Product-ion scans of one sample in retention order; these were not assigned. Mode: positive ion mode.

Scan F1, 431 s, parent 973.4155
ProductMz  relative abundance
127.057  77
136.079  55
145.067  780
146.064  55
163.055  24
163.081  832
164.083  66
166.112  23
209.118  21
253.103  33
289.131  58
325.154  1000
326.158  132
327.162  27
348.118  130
409.260  28
487.220  35
599.220  26

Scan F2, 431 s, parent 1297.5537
ProductMz  relative abundance
145.066  130
163.080  235
289.128  78
325.153  1000
326.155  100
327.154  31
348.110  92
451.203  40
487.224  210
488.229  40
489.229  22
649.297  31

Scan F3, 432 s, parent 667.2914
ProductMz  relative abundance
98.042  45
127.054  183
128.065  48
137.092  76
145.069  323
163.085  171
185.065  78
223.134  46
259.116  49
288.954  54
289.129  72
325.147  59
347.132  55
442.116  46
540.066  90
622.109  1000
623.103  207
624.117  49

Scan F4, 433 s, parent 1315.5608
ProductMz  relative abundance
97.043  31
127.054  47
136.078  38
145.067  141
163.079  131
164.082  73
289.130  87
325.154  1000
326.162  125
327.156  63
348.118  87
348.168  29
451.196  31
487.227  220
488.230  133
489.241  44
649.306  101
811.382  32

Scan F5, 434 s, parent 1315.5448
ProductMz  relative abundance
163.080  104
164.096  23
271.117  40
289.123  70
307.139  33
325.155  1000
326.161  98
327.172  25
348.115  85
388.680  27
487.228  319
488.230  102
489.229  35
649.299  113
650.298  35
811.370  52
1066.262  23
1067.206  27

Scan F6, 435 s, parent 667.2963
ProductMz  relative abundance
99.058  56
127.052  98
145.068  386
163.079  235
164.084  40
180.112  44
185.068  172
186.072  55
259.115  91
325.153  104
326.164  63
348.108  93
527.234  68
558.086  56
622.109  1000
622.262  107
622.426  41
623.120  121

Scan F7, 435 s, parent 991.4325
ProductMz  relative abundance
97.115  60
127.056  69
136.078  52
145.066  727
146.072  56
163.079  688
271.104  58
289.142  73
306.139  55
325.155  1000
326.153  247
348.110  122
354.115  56
443.311  57
466.292  53
623.319  58
679.917  47
695.059  75

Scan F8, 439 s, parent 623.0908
ProductMz  relative abundance
269.971  58
287.983  69
289.979  68
291.975  56
331.995  140
352.003  105
353.999  59
394.020  288
414.030  175
416.026  137
456.044  211
458.040  54
476.053  241
478.050  390
479.048  61
540.073  1000
541.077  127
558.087  347

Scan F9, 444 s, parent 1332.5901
ProductMz  relative abundance
97.041  34
145.065  88
155.104  38
163.080  230
271.119  55
289.125  41
325.153  1000
326.154  157
327.152  46
348.105  61
487.225  383
488.238  123
613.274  30
649.304  150
650.294  37
812.366  51
939.560  32
1177.736  33

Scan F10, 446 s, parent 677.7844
ProductMz  relative abundance
97.040  216
127.057  314
145.069  731
163.079  423
185.063  241
289.127  208
325.155  727
326.153  269
344.137  146
353.131  163
506.198  157
515.209  264
515.709  343
587.248  243
596.247  151
596.755  253
597.242  249
677.791  1000

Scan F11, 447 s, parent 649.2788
ProductMz  relative abundance
97.045  202
99.058  109
120.100  90
127.053  584
127.078  86
128.056  89
145.068  1000
146.073  118
163.080  753
177.088  83
205.106  60
229.084  69
325.148  331
326.152  61
380.258  57
463.242  75
469.345  58
553.189  69

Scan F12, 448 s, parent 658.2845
ProductMz  relative abundance
109.046  70
109.858  64
127.054  199
145.069  1000
146.071  66
153.071  80
163.081  498
163.112  67
267.138  70
289.125  77
294.161  56
325.152  843
326.164  88
458.066  54
487.219  95
501.342  85
559.273  68
599.251  122

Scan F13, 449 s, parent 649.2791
ProductMz  relative abundance
97.040  97
98.048  38
99.055  30
109.040  35
109.078  40
127.055  439
129.069  39
145.067  1000
146.070  59
163.081  326
271.104  72
289.124  33
290.149  42
325.154  85
326.153  32
405.030  34
480.302  35
647.381  35

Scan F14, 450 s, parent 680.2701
ProductMz  relative abundance
145.074  99
163.082  133
185.068  126
189.050  110
263.096  124
289.128  93
317.120  102
325.148  174
348.110  101
353.145  97
378.068  102
425.169  157
434.166  131
587.238  253
596.748  169
677.285  1000
677.781  549
678.283  517

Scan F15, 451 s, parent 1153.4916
ProductMz  relative abundance
133.069  39
136.074  43
145.067  266
163.079  344
163.118  37
220.101  43
271.118  45
289.132  65
325.153  1000
326.166  100
327.146  45
327.210  41
348.120  72
487.239  124
488.237  38
649.309  69
837.277  38
984.445  40

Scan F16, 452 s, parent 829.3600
ProductMz  relative abundance
127.031  80
127.050  261
136.084  98
145.068  724
146.070  79
155.103  70
163.080  1000
164.085  172
177.088  76
289.129  195
325.155  522
326.153  164
496.158  65
508.287  73
519.880  73
608.195  83
609.353  71
772.248  72

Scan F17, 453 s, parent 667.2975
ProductMz  relative abundance
127.053  279
136.074  69
145.068  1000
163.079  419
180.119  62
185.064  198
233.078  63
289.004  73
299.955  66
325.155  340
326.155  91
365.155  82
487.215  87
518.077  66
540.073  91
586.844  77
622.104  565
623.110  130

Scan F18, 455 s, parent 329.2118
ProductMz  relative abundance
120.091  76
127.103  911
128.105  90
129.120  112
147.070  59
155.101  1000
156.105  78
169.152  175
191.092  60
197.152  107
198.153  62
205.126  60
211.135  116
226.187  74
237.182  91
254.182  90
272.188  58
311.228  58

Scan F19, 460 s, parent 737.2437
ProductMz  relative abundance
109.045  84
145.068  474
163.082  673
255.101  71
289.128  137
325.154  1000
326.166  118
330.234  78
487.224  189
488.221  102
515.212  141
575.202  67
598.245  75
649.288  83
656.234  83
677.289  109
677.813  114
680.300  214

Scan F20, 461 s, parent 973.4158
ProductMz  relative abundance
97.043  32
103.049  34
127.053  76
145.067  886
146.068  50
155.104  33
163.080  796
247.117  34
253.096  34
271.125  42
289.130  145
290.133  28
325.155  1000
326.156  250
327.154  32
348.100  27
487.230  54
488.244  33

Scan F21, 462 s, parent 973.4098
ProductMz  relative abundance
127.056  116
129.071  25
145.067  684
163.079  719
164.082  51
181.088  32
230.136  22
289.124  130
325.154  1000
326.157  134
327.168  50
329.227  22
348.118  23
451.206  24
487.231  39
586.298  24
620.240  21
645.221  23

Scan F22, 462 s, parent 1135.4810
ProductMz  relative abundance
97.040  20
127.055  47
136.080  28
145.066  307
145.108  27
146.068  39
163.079  469
181.094  30
247.113  22
271.115  20
289.126  65
325.152  1000
326.158  188
327.163  59
487.219  75
489.246  23
649.291  28

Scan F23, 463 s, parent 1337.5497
ProductMz  relative abundance
145.065  245
163.084  126
181.094  71
191.064  78
245.115  78
247.105  74
289.133  224
325.153  1000
325.233  79
326.156  189
328.157  69
487.230  616
511.170  86
649.284  106
650.301  78
899.226  86
973.472  72
1240.998  69

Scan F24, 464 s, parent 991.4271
ProductMz  relative abundance
97.043  109
127.053  157
145.071  354
163.080  661
181.093  75
185.063  59
289.125  81
325.154  1000
326.158  166
327.163  35
390.128  65
411.038  42
433.208  36
487.221  158
492.925  52
503.347  36
521.133  39
819.132  36

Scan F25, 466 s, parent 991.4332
ProductMz  relative abundance
97.045  69
127.056  279
136.076  67
137.089  82
145.065  561
163.080  866
289.132  163
307.145  90
325.158  1000
326.150  173
327.157  167
343.145  79
405.123  62
471.180  65
487.201  66
622.118  153
761.317  68
770.269  72

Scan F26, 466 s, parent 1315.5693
ProductMz  relative abundance
145.067  144
163.079  279
289.124  64
318.214  31
325.153  1000
326.158  128
360.149  33
451.210  40
469.172  27
469.205  30
487.230  304
488.236  92
649.304  195
650.291  106
775.345  33
812.381  29
973.424  28
999.243  29

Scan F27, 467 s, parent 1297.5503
ProductMz  relative abundance
127.054  45
145.066  169
163.079  277
164.083  45
289.122  64
307.142  24
325.153  1000
325.207  21
326.156  135
327.158  31
487.225  260
488.232  31
489.226  25
649.306  55

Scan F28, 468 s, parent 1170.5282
ProductMz  relative abundance
127.054  81
145.072  51
146.071  72
163.077  225
277.192  56
289.124  53
325.153  1000
326.167  66
327.162  89
380.094  75
385.061  53
451.236  51
487.231  337
675.813  48
872.686  61
980.329  71
1021.842  49

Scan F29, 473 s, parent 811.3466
ProductMz  relative abundance
97.039  56
119.085  33
127.055  298
145.068  1000
145.102  32
146.071  73
163.080  913
164.085  109
181.091  51
217.094  29
229.097  50
235.108  38
253.105  31
255.119  35
289.135  93
325.155  337
326.156  96
485.250  34

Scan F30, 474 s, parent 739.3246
ProductMz  relative abundance
127.054  122
145.067  558
147.070  65
163.082  303
227.096  68
270.075  77
325.116  83
325.150  1000
326.163  318
329.800  68
368.940  73
487.233  78
488.241  117
541.151  77
590.725  114
680.299  193
680.805  106
737.780  82

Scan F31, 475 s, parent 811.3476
ProductMz  relative abundance
109.038  36
115.049  24
127.054  194
145.067  1000
146.068  50
163.080  679
164.082  51
255.990  23
259.115  30
274.049  25
289.117  52
297.003  26
307.145  26
325.153  356
326.163  48
489.174  38
582.989  24
668.376  23

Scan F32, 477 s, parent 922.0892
ProductMz  relative abundance
132.116  365
163.080  1000
180.099  340
204.114  423
309.172  361
310.154  420
369.079  307
378.078  263
381.998  314
400.228  259
470.250  303
476.083  292
575.407  347
666.992  263
762.334  285
844.470  321
844.793  263
866.317  252

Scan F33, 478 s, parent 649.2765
ProductMz  relative abundance
97.041  57
109.047  118
127.053  207
133.041  55
145.068  1000
163.080  616
165.082  70
201.147  59
253.110  68
289.031  62
325.158  155
327.045  65
412.881  63
419.788  56
437.910  60
503.232  67
522.161  62
629.170  62

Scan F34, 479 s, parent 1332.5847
ProductMz  relative abundance
119.062  35
127.055  64
145.067  60
163.079  215
165.085  38
271.111  42
289.134  51
325.153  1000
326.153  183
451.207  77
487.222  424
488.237  92
489.220  65
631.268  41
649.301  104
650.296  61
769.233  66
811.365  61

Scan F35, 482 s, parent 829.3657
ProductMz  relative abundance
97.042  163
109.033  58
127.052  100
145.068  825
146.064  67
163.082  1000
201.062  62
253.012  93
289.124  64
325.154  452
326.152  169
327.158  69
372.977  59
374.025  67
401.933  60
404.900  81
483.955  59
622.117  66

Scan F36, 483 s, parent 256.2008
ProductMz  relative abundance
98.074  182
109.093  72
110.085  67
124.124  65
152.122  77
153.128  80
161.116  49
167.132  47
168.178  111
169.154  558
170.158  48
175.140  45
175.999  68
195.128  43
197.153  1000
211.168  43
219.966  52
226.017  49

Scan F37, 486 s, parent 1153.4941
ProductMz  relative abundance
127.056  52
145.065  116
163.079  494
164.084  67
243.124  43
271.115  45
289.132  75
325.151  1000
326.152  83
433.193  50
451.195  54
487.226  171
691.384  50
758.111  45
790.565  46
822.209  51
845.822  45
942.885  54

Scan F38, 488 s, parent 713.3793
ProductMz  relative abundance
131.098  738
173.116  261
175.094  562
218.141  1000
305.187  556
325.154  395
552.309  373
552.816  338
561.313  654
561.818  517
604.837  465
605.335  255
639.339  249
648.361  349
704.395  307
704.901  435
710.439  291
711.427  618

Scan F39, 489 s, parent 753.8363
ProductMz  relative abundance
145.066  272
163.081  232
324.139  182
325.157  681
700.845  189
709.844  187
713.849  244
722.855  588
723.354  423
731.845  306
732.345  309
744.855  951
745.354  1000
745.851  253
749.859  196
750.368  266
750.866  229
751.475  184

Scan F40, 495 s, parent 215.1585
ProductMz  relative abundance
110.074  18
117.073  19
124.098  22
125.087  157
130.082  30
133.091  54
134.089  19
136.078  20
142.084  20
145.093  19
157.103  26
158.106  40
160.095  20
170.073  21
173.130  108
174.131  46
195.098  39
215.156  1000

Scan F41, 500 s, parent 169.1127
ProductMz  relative abundance
96.092  589
97.051  382
98.073  1000
119.083  203
121.104  120
124.048  150
124.131  202
125.084  150
128.076  150
141.120  570
151.039  173
151.070  123
152.145  246
153.029  168
153.080  230
154.056  143
155.087  121

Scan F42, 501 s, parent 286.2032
ProductMz  relative abundance
110.083  353
116.086  100
127.101  575
129.121  396
143.132  182
155.100  250
156.096  198
159.108  163
175.135  106
183.106  109
183.171  1000
184.176  240
189.141  112
209.118  110
226.169  133
229.183  523
230.186  113
249.118  125

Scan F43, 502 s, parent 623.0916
ProductMz  relative abundance
126.007  57
269.972  54
289.981  71
331.996  92
352.005  82
374.008  45
394.022  232
396.018  53
414.029  168
416.025  115
456.045  175
458.043  52
476.053  211
478.050  332
479.043  48
540.074  1000
541.079  123
558.085  292

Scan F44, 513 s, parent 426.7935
ProductMz  relative abundance
112.062  321
120.096  315
136.092  417
155.101  526
156.096  144
183.172  667
211.168  188
215.164  158
217.161  1000
218.161  187
226.183  140
240.199  247
244.158  153
244.195  949
252.167  337
337.267  619
338.268  132
365.263  347

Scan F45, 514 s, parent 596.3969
ProductMz  relative abundance
110.086  183
120.093  168
127.099  321
129.118  296
152.074  329
155.102  1000
156.098  169
169.152  206
175.131  189
197.152  313
211.170  155
226.184  261
250.187  167
254.182  416
268.201  254
272.197  662
325.230  154
329.223  223

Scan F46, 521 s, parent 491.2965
ProductMz  relative abundance
110.087  80
120.096  464
155.101  89
183.136  244
199.133  834
200.136  96
217.160  382
227.132  1000
228.134  82
229.146  592
245.159  450
246.161  99
247.160  129
326.211  100
344.225  918
345.229  109
346.226  104
374.220  169

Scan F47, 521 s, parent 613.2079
ProductMz  relative abundance
97.040  310
110.074  70
129.118  97
136.079  1000
137.080  68
152.073  236
155.103  76
173.150  65
183.175  75
229.182  78
244.163  65
250.126  159
268.141  89
302.191  68
427.309  64
461.288  181
462.159  516
498.359  103

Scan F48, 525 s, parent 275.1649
ProductMz  relative abundance
120.096  826
130.112  59
132.097  1000
133.102  101
144.099  63
146.078  52
150.111  85
178.109  222
185.129  57
186.113  167
187.121  51
192.130  50
201.155  86
203.142  88
212.148  53
227.208  56
228.035  48
231.141  247

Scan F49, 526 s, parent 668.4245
ProductMz  relative abundance
152.076  48
167.101  68
184.132  99
195.099  80
201.149  127
212.130  613
213.131  83
229.144  42
229.184  1000
230.186  145
266.148  73
309.186  71
326.214  56
337.228  87
343.239  90
440.306  318
441.305  102
622.115  45

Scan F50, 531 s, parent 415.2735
ProductMz  relative abundance
159.111  48
165.041  190
167.104  50
183.134  55
183.170  116
188.094  233
189.108  83
203.125  83
205.124  249
206.127  46
211.168  56
227.168  55
229.180  51
238.150  58
257.170  46
302.189  1000
303.191  209
311.183  163

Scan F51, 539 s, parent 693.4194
ProductMz  relative abundance
136.079  311
155.100  150
169.154  167
197.158  82
254.120  70
254.181  155
266.148  157
272.194  251
329.223  208
330.225  75
337.230  235
348.114  1000
349.115  114
365.225  110
422.254  344
423.260  82
590.410  52
618.399  56

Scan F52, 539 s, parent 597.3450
ProductMz  relative abundance
120.093  149
130.067  154
136.089  258
147.095  166
181.121  167
183.171  194
209.116  135
215.169  144
224.108  150
229.182  1000
236.140  142
241.108  158
263.135  212
278.181  136
336.193  130
348.114  161
369.179  156
453.262  140

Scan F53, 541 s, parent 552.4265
ProductMz  relative abundance
136.079  62
155.173  37
183.172  425
184.174  54
189.110  31
211.170  347
212.173  124
226.150  28
227.150  32
229.183  1000
230.141  128
230.185  106
244.158  74
255.200  37
324.274  96
342.282  82
421.331  52
439.349  65

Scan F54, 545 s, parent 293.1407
ProductMz  relative abundance
119.065  66
123.058  144
136.093  1000
137.096  225
146.113  43
147.061  116
155.088  33
158.077  75
160.093  42
165.077  251
166.078  83
178.143  33
182.106  140
193.125  44
202.111  85
211.170  34
247.135  100
274.158  32

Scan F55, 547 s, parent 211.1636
ProductMz  relative abundance
98.081  78
110.073  57
111.075  52
114.104  139
125.082  76
128.999  51
138.068  57
138.146  399
139.147  72
150.113  106
153.083  228
154.093  1000
155.099  139
155.175  200
166.145  54
167.157  52
183.171  296
194.140  101

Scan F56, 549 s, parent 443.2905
ProductMz  relative abundance
130.071  96
132.113  78
148.077  85
152.076  62
155.101  64
165.077  59
167.100  58
183.135  768
184.137  92
197.150  178
202.132  63
211.136  74
211.171  1000
212.173  207
213.110  85
217.144  125
233.153  171
251.139  97

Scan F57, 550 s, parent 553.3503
ProductMz  relative abundance
133.077  65
183.137  24
212.130  21
213.114  168
214.117  26
230.142  1000
231.146  103
343.238  26

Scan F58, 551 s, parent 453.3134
ProductMz  relative abundance
112.066  21
120.090  21
129.081  42
132.115  32
136.082  50
183.174  48
197.152  147
211.171  1000
212.172  136
222.087  30
240.105  34
243.166  54

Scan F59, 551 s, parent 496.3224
ProductMz  relative abundance
118.101  26
169.084  63
183.098  200
183.172  1000
184.177  131
211.169  74
220.134  23
231.204  24
238.148  129
239.146  24
240.194  25
266.147  800
267.152  114
283.176  22
328.265  44
351.247  739
352.249  182
379.243  63

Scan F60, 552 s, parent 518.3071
ProductMz  relative abundance
102.070  75
120.093  69
136.093  80
211.177  72
229.183  56
231.145  62
239.103  57
243.161  63
245.155  105
263.175  78
274.151  72
277.155  78
306.145  423
307.145  108
373.235  180
418.255  82
419.244  1000
420.245  190

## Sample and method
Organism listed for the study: Colostethus panamansis
Acquired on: maXis
Extract: ethyl acetate
Setting: dorsal skin
Medium: R2A broth
Title: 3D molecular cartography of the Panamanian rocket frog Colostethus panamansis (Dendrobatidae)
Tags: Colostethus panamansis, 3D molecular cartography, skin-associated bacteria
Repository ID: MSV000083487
